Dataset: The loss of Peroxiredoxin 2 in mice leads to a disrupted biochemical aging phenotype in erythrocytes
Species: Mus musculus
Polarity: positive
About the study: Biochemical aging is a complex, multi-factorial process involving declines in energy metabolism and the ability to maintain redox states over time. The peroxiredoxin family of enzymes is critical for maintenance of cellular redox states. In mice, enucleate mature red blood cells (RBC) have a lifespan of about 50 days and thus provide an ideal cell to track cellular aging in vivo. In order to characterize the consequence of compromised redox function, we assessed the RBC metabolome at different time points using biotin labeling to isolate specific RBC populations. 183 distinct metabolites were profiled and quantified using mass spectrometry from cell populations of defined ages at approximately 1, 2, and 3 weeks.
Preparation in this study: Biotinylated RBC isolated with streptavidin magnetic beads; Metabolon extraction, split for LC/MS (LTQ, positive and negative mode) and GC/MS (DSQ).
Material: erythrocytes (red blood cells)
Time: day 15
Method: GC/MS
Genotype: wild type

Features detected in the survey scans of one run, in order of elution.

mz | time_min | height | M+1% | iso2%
68.2 | 3.30 | 1.7e5 | - | -
116.1 | 3.30 | 1.7e5 | - | -
143.1 | 3.30 | 1.2e5 | - | -
54.1 | 3.30 | 1.2e5 | - | -
115.1 | 3.30 | 9.6e4 | - | -
88.3 | 3.30 | 8.3e4 | - | -
204.2 | 3.30 | 1.4e5 | - | -
209.1 | 3.30 | 1.1e5 | - | -
90.1 | 3.30 | 7.7e4 | - | -
100.9 | 3.30 | 7.1e4 | - | -
62.8 | 3.31 | 8.6e4 | - | -
115.4 | 3.31 | 6.1e4 | - | -
85.7 | 3.32 | 6.0e4 | - | -
283.0 | 3.33 | 8.1e4 | - | -
206.3 | 3.34 | 1.6e5 | - | -
119.6 | 3.34 | 9.2e4 | - | -
132.8 | 3.35 | 8.4e4 | - | -
141.9 | 3.35 | 8.5e4 | - | -
99.1 | 3.35 | 2.2e5 | - | -
67.0 | 3.37 | 2.0e5 | - | -
187.4 | 3.37 | 1.7e5 | - | -
79.1 | 3.37 | 8.8e4 | - | -
51.1 | 3.37 | 8.5e4 | - | -
113.3 | 3.37 | 8.0e4 | - | -
190.2 | 3.37 | 2.4e5 | - | -
52.1 | 3.37 | 1.7e5 | - | -
68.3 | 3.37 | 1.1e5 | - | -
202.4 | 3.37 | 1.0e5 | - | -
119.1 | 3.37 | 9.2e4 | - | -
159.3 | 3.37 | 8.5e4 | - | -
65.1 | 3.37 | 8.3e4 | - | -
105.1 | 3.37 | 7.5e4 | - | -
87.6 | 3.37 | 6.7e4 | - | -
103.9 | 3.38 | 6.5e4 | - | -
63.1 | 3.38 | 8.4e4 | - | -
282.2 | 3.39 | 1.1e5 | - | -
81.1 | 3.39 | 8.1e4 | - | -
265.2 | 3.39 | 7.5e4 | - | -
133.1 | 3.40 | 1.5e5 | - | -
85.1 | 3.41 | 2.8e5 | - | -
104.2 | 3.41 | 1.5e5 | - | -
194.1 | 3.41 | 9.6e4 | - | -
62.1 | 3.41 | 8.7e4 | - | -
155.6 | 3.41 | 7.8e4 | - | -
89.1 | 3.41 | 7.2e4 | - | -
206.7 | 3.41 | 3.0e5 | - | -
156.8 | 3.41 | 2.8e5 | - | -
114.3 | 3.41 | 2.5e5 | - | -
67.3 | 3.41 | 2.1e5 | - | -
99.1 | 3.41 | 2.1e5 | - | -
53.0 | 3.41 | 1.8e5 | - | -
141.1 | 3.41 | 1.3e5 | - | -
97.9 | 3.41 | 1.1e5 | - | -
113.3 | 3.41 | 9.6e4 | - | -
88.0 | 3.41 | 9.2e4 | - | -
66.4 | 3.41 | 8.6e4 | - | -
128.4 | 3.41 | 8.2e4 | - | -
126.0 | 3.41 | 6.8e4 | - | -
84.0 | 3.42 | 2.0e5 | - | -
170.0 | 3.42 | 8.1e4 | - | -
241.2 | 3.42 | 6.2e4 | - | -
267.1 | 3.43 | 9.8e4 | - | -
283.1 | 3.44 | 1.0e5 | - | -
172.7 | 3.44 | 7.7e4 | - | -
95.3 | 3.44 | 6.1e4 | - | -
57.1 | 3.45 | 2.5e5 | - | -
128.9 | 3.45 | 1.5e5 | - | -
114.1 | 3.45 | 7.5e4 | - | -
194.0 | 3.45 | 7.5e4 | - | -
146.4 | 3.47 | 7.7e4 | - | -
146.0 | 3.49 | 1.6e5 | - | -
104.1 | 3.49 | 1.0e5 | - | -
132.1 | 3.49 | 2.7e5 | - | -
103.0 | 3.49 | 1.9e5 | - | -
170.2 | 3.49 | 1.9e5 | - | -
128.4 | 3.49 | 1.6e5 | - | -
97.0 | 3.49 | 1.1e5 | - | -
65.8 | 3.49 | 6.9e4 | - | -
159.1 | 3.49 | 6.3e4 | - | -
83.1 | 3.49 | 6.1e4 | - | -
170.9 | 3.50 | 2.6e5 | - | -
132.7 | 3.50 | 1.7e5 | - | -
97.5 | 3.50 | 1.4e5 | - | -
80.4 | 3.50 | 1.1e5 | - | -
265.1 | 3.50 | 9.3e4 | - | -
143.2 | 3.50 | 6.2e4 | - | -
79.0 | 3.50 | 1.6e5 | - | -
237.2 | 3.50 | 1.1e5 | - | -
111.2 | 3.51 | 1.8e5 | - | -
68.0 | 3.52 | 2.9e5 | - | -
194.1 | 3.52 | 7.4e4 | - | -
53.1 | 3.52 | 2.0e5 | - | -
52.1 | 3.52 | 7.2e4 | - | -
162.3 | 3.53 | 1.8e5 | - | -
66.5 | 3.53 | 7.1e4 | - | -
178.1 | 3.53 | 2.5e5 | 13 | 20
177.2 | 3.53 | 8.7e4 | - | -
93.1 | 3.53 | 7.8e4 | - | -
151.1 | 3.54 | 2.7e5 | 19 | -
206.4 | 3.54 | 1.1e5 | - | -
